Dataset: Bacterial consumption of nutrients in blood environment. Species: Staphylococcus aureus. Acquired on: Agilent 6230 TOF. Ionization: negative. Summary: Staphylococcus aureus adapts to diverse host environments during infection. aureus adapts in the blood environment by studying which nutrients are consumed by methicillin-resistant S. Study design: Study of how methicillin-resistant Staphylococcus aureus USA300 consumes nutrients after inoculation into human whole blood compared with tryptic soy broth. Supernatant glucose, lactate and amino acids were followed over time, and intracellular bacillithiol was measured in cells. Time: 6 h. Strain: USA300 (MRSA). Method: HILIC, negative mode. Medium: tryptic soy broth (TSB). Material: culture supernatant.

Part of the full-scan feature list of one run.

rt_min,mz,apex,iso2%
3.20,411.105,6.6e4,-
3.25,134.893,5.7e5,-
3.25,363.106,2.1e5,41
3.25,136.890,2.0e5,-
3.25,135.893,6.7e4,-
3.26,215.031,1.4e5,36
3.28,250.058,8.5e4,-
3.30,349.091,7.3e4,-
3.35,293.064,2.3e5,35
3.35,601.213,6.5e4,-
3.50,439.085,2.9e5,-
3.50,132.926,1.5e5,-
3.50,781.200,5.3e4,-
3.51,387.113,2.9e5,-
3.51,683.224,5.4e4,-
3.53,455.100,1.6e5,7
3.53,478.087,5.6e4,-
3.55,719.201,2.6e5,40
3.58,377.085,2.2e6,37
3.60,404.104,2.7e5,-
3.70,381.097,8.1e4,-
3.75,261.054,6.5e4,90
3.80,348.168,6.1e4,-
3.83,523.251,1.1e6,-
4.00,539.138,7.5e4,36
4.06,215.031,7.6e5,-
4.06,217.029,2.6e5,2
4.06,242.049,8.2e4,-
4.08,304.088,1.2e5,-
4.08,293.049,5.9e4,-
4.09,277.070,4.5e5,33
4.11,216.037,5.8e4,-
4.14,364.196,1.6e5,-
4.16,462.221,7.6e4,-
4.18,339.096,3.1e5,37
4.18,329.093,6.9e4,-
4.19,197.998,7.3e4,32
4.21,461.217,2.9e5,-
4.21,267.128,1.9e5,6
4.21,229.154,1.7e5,-
4.21,425.242,1.2e5,-
4.21,463.216,1.1e5,-
4.23,265.131,5.2e5,-
4.23,389.123,8.5e4,-
4.23,552.266,6.4e4,-
4.24,132.922,6.0e4,-
4.28,525.248,7.6e5,37
4.28,323.103,1.8e5,-
4.28,410.184,1.0e5,-
4.28,266.133,8.1e4,-
4.28,480.150,7.9e4,-
4.29,350.183,1.8e5,35
4.29,372.211,8.5e4,-
4.29,325.105,7.0e4,-
4.29,112.039,5.5e4,-
4.31,343.147,1.0e5,-
4.33,489.271,7.1e4,-
4.33,370.151,5.7e4,-
4.36,227.989,1.9e5,-
4.36,603.264,6.3e4,-
4.38,295.105,2.1e5,-
4.38,553.232,1.6e5,9
4.38,251.115,1.3e5,32
4.38,293.113,1.3e5,-
4.38,435.235,7.9e4,-
4.38,230.009,5.7e4,-
4.39,325.114,7.8e4,-
4.43,297.103,7.9e4,-
4.43,487.302,5.8e4,-
4.46,286.145,5.8e4,-
4.46,455.193,5.5e4,-
4.48,453.193,1.2e5,-
4.49,391.101,1.8e6,36
4.49,418.119,2.8e5,17
4.53,469.116,3.7e5,5
4.53,401.131,1.8e5,-
4.56,615.261,7.7e4,14
4.58,356.135,1.0e5,-
4.63,402.124,9.4e4,-
4.64,302.078,5.8e4,-
4.68,336.168,4.0e5,-
4.68,92.006,1.2e5,-
4.68,364.169,1.2e5,-
4.68,354.127,6.2e4,-
4.68,236.022,5.9e4,-
4.71,681.176,6.8e4,10
4.73,91.003,4.8e6,-
4.73,373.122,1.5e5,-
4.74,362.100,3.2e5,34
4.74,440.118,6.2e4,-
4.78,378.188,6.9e4,-
4.83,407.173,9.2e4,-
4.83,401.113,7.2e4,-
4.83,203.081,6.7e4,-
4.83,588.109,5.3e4,-
4.84,326.125,1.6e5,-
4.86,259.129,3.9e6,3
4.86,425.272,5.4e5,5
4.86,340.223,1.8e5,-
4.86,164.070,1.6e5,-
